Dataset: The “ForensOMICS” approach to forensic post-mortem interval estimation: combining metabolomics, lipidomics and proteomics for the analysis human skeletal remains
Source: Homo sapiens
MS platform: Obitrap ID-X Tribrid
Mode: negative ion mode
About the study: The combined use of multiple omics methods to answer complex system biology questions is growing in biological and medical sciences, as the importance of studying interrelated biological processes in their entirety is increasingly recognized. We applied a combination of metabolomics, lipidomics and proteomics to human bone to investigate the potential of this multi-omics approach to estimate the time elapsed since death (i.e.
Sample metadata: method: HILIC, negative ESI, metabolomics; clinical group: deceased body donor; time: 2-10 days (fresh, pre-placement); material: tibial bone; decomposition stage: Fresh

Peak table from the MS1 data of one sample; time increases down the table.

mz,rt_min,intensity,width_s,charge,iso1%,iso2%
841.601,3.85,3.9e4,12,-,-,-
753.548,3.86,4.5e4,18,1,54,-
1025.745,3.87,4.7e4,10,1,62,-
805.453,3.87,3.6e4,14,1,82,-
646.854,3.89,3.1e4,55,-,-,-
708.466,3.90,4.4e4,11,-,-,-
669.492,3.90,3.3e4,8,-,-,-
566.245,3.91,1.5e5,6,1,34,68
442.239,3.91,6.2e4,6,1,32,-
452.268,3.92,1.1e5,6,1,20,50
444.236,3.92,6.9e4,5,1,29,28
1023.728,3.92,3.0e4,10,-,-,-
715.123,3.94,7.0e4,7,-,-,-
434.045,3.94,5.4e4,5,-,-,-
436.042,3.94,3.6e4,5,-,-,-
867.616,3.95,4.6e4,15,-,-,-
656.823,3.95,3.9e4,108,-,-,-
716.124,3.96,5.3e4,7,1,70,-
695.506,3.96,5.2e4,16,-,-,-
383.351,3.97,2.9e4,25,-,-,-
580.337,4.00,3.0e4,5,-,-,-
883.610,4.01,3.8e4,23,-,-,-
1167.695,4.02,5.3e4,7,1,79,33
423.309,4.03,8.8e4,5,1,32,56
495.301,4.07,5.1e4,6,1,36,40
691.476,4.08,8.4e4,22,1,49,-
794.506,4.09,4.4e4,7,1,41,-
662.839,4.10,4.1e4,13,-,-,-
749.553,4.15,4.2e4,14,1,54,-
505.330,4.16,9.3e4,17,1,42,-
751.569,4.16,4.8e4,21,-,-,-
715.533,4.16,4.3e4,12,1,61,-
675.481,4.18,5.4e4,10,1,47,-
691.500,4.20,8.3e4,6,1,34,-
387.095,4.21,5.2e4,6,1,41,-
842.204,4.21,4.1e4,6,1,66,60
411.219,4.21,3.6e4,6,-,-,-
917.170,4.22,9.8e4,7,1,82,70
872.181,4.22,5.5e4,7,-,-,-
495.366,4.22,3.5e4,6,-,-,-
